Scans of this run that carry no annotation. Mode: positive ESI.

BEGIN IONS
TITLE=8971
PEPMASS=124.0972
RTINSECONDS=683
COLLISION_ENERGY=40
82.9285 100
END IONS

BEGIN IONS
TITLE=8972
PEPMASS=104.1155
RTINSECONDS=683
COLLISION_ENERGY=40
58.0655 9
59.0733 5
60.0811 100
END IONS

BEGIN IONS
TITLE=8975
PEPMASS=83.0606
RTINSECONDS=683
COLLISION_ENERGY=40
55.0546 17
83.0605 100
END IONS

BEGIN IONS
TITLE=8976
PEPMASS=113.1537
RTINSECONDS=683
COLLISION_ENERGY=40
66.1155 5
69.1375 100
END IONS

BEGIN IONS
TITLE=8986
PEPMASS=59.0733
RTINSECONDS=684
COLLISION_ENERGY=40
58.0655 33
59.0607 100
END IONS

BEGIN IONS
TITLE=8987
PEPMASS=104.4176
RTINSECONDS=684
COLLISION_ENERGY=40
58.0656 12
59.0732 3
60.0811 100
84.9011 3
END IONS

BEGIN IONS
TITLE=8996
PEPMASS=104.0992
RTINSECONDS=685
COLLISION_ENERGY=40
58.0656 9
60.0811 100
END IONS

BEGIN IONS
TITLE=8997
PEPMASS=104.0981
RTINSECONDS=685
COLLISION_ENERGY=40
58.0656 10
60.0811 100
77.0749 3
END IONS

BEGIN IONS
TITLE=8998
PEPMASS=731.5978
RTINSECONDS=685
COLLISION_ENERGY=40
59.9981 54
70.0657 70
73.0847 58
76.0058 56
84.0448 100
86.0966 64
93.0560 59
102.8836 52
153.8452 66
161.0935 56
304.2070 60
374.0179 72
END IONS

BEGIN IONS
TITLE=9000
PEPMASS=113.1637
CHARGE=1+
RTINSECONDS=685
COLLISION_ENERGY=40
68.1296 1
69.1375 22
87.9311 1
113.1638 100
END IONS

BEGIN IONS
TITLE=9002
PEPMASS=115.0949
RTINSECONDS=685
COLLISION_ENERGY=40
69.0701 9
70.0732 5
72.0809 8
80.0577 8
97.0843 7
98.0603 10
115.0951 100
END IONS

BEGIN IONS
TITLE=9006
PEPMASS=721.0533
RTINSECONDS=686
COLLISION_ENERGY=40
84.0447 61
86.0963 86
114.9518 47
120.0810 72
139.1271 50
141.1213 53
172.8376 51
295.7174 62
304.2202 100
326.1868 52
437.0248 49
560.0158 56
END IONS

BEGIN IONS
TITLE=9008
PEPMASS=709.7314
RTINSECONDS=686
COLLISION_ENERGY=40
63.9066 38
70.0653 64
84.0809 100
86.0965 69
100.8511 33
102.0549 40
107.9908 39
144.8359 37
304.2033 76
304.2415 73
417.2697 40
END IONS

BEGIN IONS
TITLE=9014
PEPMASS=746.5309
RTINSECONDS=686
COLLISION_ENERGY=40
69.9539 49
70.0653 56
86.0965 64
129.0512 47
304.2387 100
407.0408 51
412.8683 48
END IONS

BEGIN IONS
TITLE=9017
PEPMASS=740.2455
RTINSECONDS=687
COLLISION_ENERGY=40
61.0463 36
70.0652 75
72.0808 47
84.0445 49
84.0812 100
86.0967 48
99.9079 43
103.1069 38
129.1034 56
135.9496 40
155.8939 40
252.8634 43
303.9431 55
304.2142 60
507.6132 46
END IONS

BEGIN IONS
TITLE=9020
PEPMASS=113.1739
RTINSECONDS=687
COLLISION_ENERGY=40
62.9662 3
66.1156 6
69.1375 100
END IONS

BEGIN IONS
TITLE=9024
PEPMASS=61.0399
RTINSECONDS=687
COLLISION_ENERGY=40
61.0400 100
61.0844 20
END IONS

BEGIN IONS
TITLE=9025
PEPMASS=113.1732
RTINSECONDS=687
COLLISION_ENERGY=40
64.9937 3
66.1156 10
69.1375 100
END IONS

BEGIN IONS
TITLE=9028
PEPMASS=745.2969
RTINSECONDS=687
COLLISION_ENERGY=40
61.9419 39
70.0653 72
72.0811 49
84.0445 53
84.0809 84
86.0964 100
110.0714 57
697.6788 45
END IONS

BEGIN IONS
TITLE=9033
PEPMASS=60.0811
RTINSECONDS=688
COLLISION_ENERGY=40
59.0687 1
60.0448 3
60.0556 2
60.0811 100
END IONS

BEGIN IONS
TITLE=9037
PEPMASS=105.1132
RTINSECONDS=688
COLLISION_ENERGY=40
58.0657 1
59.0688 1
60.0811 8
61.0844 13
105.1107 100
END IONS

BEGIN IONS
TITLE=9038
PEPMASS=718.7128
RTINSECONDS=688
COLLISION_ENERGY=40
55.9366 43
70.0653 98
72.0809 95
84.0445 100
84.0810 74
86.0964 47
110.0709 55
124.1334 44
147.0421 45
171.9885 40
304.2303 75
635.1418 40
669.4367 41
END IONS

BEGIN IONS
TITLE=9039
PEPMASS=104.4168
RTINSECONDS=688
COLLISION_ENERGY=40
58.0654 9
60.0811 100
84.0806 4
END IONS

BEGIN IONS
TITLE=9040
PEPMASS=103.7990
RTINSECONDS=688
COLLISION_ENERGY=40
58.0656 9
59.0734 3
60.0811 100
END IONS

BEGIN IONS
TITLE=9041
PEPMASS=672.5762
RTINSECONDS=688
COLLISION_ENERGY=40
70.0655 96
84.0803 68
110.0714 74
138.0549 89
227.8560 64
304.2236 100
END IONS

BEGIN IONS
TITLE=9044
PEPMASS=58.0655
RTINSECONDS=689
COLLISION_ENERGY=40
56.0498 3
58.0655 100
END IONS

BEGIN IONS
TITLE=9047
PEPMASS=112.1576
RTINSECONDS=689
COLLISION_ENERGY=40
70.0655 44
95.0609 100
END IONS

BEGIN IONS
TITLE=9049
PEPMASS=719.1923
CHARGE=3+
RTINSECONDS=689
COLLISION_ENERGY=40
192.7306 32
269.9650 33
304.2339 100
533.9166 36
831.6648 44
937.5884 40
END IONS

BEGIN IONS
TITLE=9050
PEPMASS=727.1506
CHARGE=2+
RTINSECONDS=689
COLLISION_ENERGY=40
120.0817 5
198.9537 60
226.3773 9
234.9633 4
267.3981 3
276.9297 7
294.9385 5
304.2004 4
304.2320 4
356.8940 34
374.9066 100
392.9156 62
393.9212 4
550.8710 44
708.3304 4
745.6556 3
830.6298 4
1383.3063 4
END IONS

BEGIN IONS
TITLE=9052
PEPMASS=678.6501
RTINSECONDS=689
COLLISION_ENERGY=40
71.8983 56
72.0811 100
110.0716 71
112.0991 75
115.0313 61
123.1499 65
304.2271 87
496.7365 72
END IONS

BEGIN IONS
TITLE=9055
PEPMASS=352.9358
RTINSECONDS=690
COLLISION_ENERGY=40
98.9844 15
158.9610 49
176.9716 100
END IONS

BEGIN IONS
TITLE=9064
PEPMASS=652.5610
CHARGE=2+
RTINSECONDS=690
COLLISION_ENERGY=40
93.0452 9
95.0609 6
103.0542 8
110.0715 100
120.0811 39
122.0715 7
129.1023 42
136.0759 13
136.0871 6
155.0809 6
185.1289 6
187.1444 6
190.9216 6
216.3965 6
235.1202 7
304.2113 7
564.8412 6
835.6125 7
END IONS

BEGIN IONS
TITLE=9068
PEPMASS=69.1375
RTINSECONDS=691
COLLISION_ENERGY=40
51.0954 5
69.1375 100
END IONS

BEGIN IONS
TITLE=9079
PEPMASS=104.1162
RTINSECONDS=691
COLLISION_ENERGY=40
58.0655 11
60.0811 100
END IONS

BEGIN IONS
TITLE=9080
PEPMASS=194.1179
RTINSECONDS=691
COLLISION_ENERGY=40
72.0810 10
98.9844 17
123.0114 4
158.9611 54
176.9716 100
END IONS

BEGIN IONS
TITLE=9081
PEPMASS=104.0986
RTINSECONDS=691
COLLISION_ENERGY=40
58.0654 9
59.0733 3
60.0811 100
END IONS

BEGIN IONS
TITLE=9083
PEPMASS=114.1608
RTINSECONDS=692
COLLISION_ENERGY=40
69.0702 91
72.0810 40
79.0545 100
96.0811 91
97.0652 40
END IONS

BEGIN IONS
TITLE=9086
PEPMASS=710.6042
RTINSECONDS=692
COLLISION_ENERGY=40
70.0656 65
74.0768 33
84.0812 92
86.0963 87
92.8692 35
110.0716 100
120.0810 48
129.1015 39
224.1916 38
286.8832 44
304.2277 49
674.4535 40
END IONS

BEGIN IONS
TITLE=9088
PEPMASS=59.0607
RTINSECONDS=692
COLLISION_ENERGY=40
53.9851 1
59.0607 100
END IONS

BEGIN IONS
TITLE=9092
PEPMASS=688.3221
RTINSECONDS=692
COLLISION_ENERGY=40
56.0496 55
70.0655 69
84.0807 94
86.0970 62
110.0722 70
232.0126 100
287.7346 79
423.0795 66
END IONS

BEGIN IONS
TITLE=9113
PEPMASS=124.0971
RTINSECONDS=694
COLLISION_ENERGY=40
83.0604 100
112.0391 78
END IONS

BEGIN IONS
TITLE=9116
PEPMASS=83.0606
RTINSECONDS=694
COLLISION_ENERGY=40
55.0547 14
83.0606 100
END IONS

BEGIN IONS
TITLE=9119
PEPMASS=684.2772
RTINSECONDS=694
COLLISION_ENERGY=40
70.0653 100
84.0446 36
84.0809 51
86.0967 85
110.0719 62
120.0810 33
129.1022 53
304.2213 27
359.0308 29
429.0890 44
END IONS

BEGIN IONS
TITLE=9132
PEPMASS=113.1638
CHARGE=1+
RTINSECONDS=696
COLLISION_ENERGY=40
60.8440 1
69.1375 18
71.9867 1
113.1637 100
END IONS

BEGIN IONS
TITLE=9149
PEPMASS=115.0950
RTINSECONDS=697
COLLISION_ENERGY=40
69.0701 12
70.0736 5
72.0809 6
80.0577 5
97.0843 6
98.0602 10
115.0951 100
END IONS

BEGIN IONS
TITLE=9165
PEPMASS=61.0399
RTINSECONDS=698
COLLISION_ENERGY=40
60.2814 1
61.0399 100
61.0844 3
END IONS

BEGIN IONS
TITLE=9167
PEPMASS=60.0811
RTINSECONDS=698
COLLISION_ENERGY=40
59.0688 1
60.0448 12
60.0556 6
60.0811 100
END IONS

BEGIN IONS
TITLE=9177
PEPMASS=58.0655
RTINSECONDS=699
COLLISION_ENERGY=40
56.0500 2
58.0655 100
END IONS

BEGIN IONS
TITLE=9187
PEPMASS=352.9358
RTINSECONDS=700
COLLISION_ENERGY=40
98.9845 15
158.9611 50
176.9717 100
END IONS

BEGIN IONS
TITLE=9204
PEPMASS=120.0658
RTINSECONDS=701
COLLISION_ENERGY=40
74.0603 100
102.0551 54
END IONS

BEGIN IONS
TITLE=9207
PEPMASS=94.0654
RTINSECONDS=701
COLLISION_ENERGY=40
71.0293 3
77.1440 2
94.0654 100
END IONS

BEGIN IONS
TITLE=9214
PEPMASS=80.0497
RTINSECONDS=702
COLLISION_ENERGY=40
53.0390 2
80.0497 100
END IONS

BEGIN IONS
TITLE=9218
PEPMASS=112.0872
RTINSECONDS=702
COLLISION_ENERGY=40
70.0657 30
88.9380 27
95.0606 100
108.0096 31
112.0871 34
END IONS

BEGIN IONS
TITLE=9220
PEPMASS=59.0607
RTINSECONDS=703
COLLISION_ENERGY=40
58.0654 2
59.0607 100
END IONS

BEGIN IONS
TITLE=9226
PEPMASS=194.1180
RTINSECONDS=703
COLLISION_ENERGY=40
71.0730 2
72.0810 12
98.9845 16
123.0114 5
158.9611 56
176.9717 100
194.1185 2
END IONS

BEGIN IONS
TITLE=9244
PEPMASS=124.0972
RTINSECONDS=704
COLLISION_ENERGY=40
83.0600 100
END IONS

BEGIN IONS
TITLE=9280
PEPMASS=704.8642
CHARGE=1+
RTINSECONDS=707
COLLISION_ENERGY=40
72.0811 3
98.9843 10
158.9608 28
159.1246 2
176.9716 100
232.0057 3
249.0026 2
282.0982 3
352.9352 49
356.4343 3
472.4290 3
615.9802 3
END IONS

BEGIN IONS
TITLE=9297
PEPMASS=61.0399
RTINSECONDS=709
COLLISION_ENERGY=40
61.0399 100
END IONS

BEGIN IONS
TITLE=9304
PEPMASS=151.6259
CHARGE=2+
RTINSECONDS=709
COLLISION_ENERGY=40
58.0654 49
59.0495 44
59.0732 58
60.0812 8
73.0649 87
81.0698 6
84.0809 6
89.0599 84
93.0700 15
95.0856 7
107.0857 7
109.1010 8
114.1280 10
117.0911 9
128.6230 14
135.1019 36
151.6259 100
227.5575 6
END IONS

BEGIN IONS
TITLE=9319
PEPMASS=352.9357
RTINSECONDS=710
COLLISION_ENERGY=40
98.9844 16
158.9611 52
176.9716 100
END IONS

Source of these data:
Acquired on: Thermo Q Exactive HF-X Orbitrap
This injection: run type: pooled QC; method: positive ion data-dependent MS/MS; material: Blood (serum); chromatography: HILIC; SeQuant ZIC- pHILIC (150 x 2.1mm,5um)
Title: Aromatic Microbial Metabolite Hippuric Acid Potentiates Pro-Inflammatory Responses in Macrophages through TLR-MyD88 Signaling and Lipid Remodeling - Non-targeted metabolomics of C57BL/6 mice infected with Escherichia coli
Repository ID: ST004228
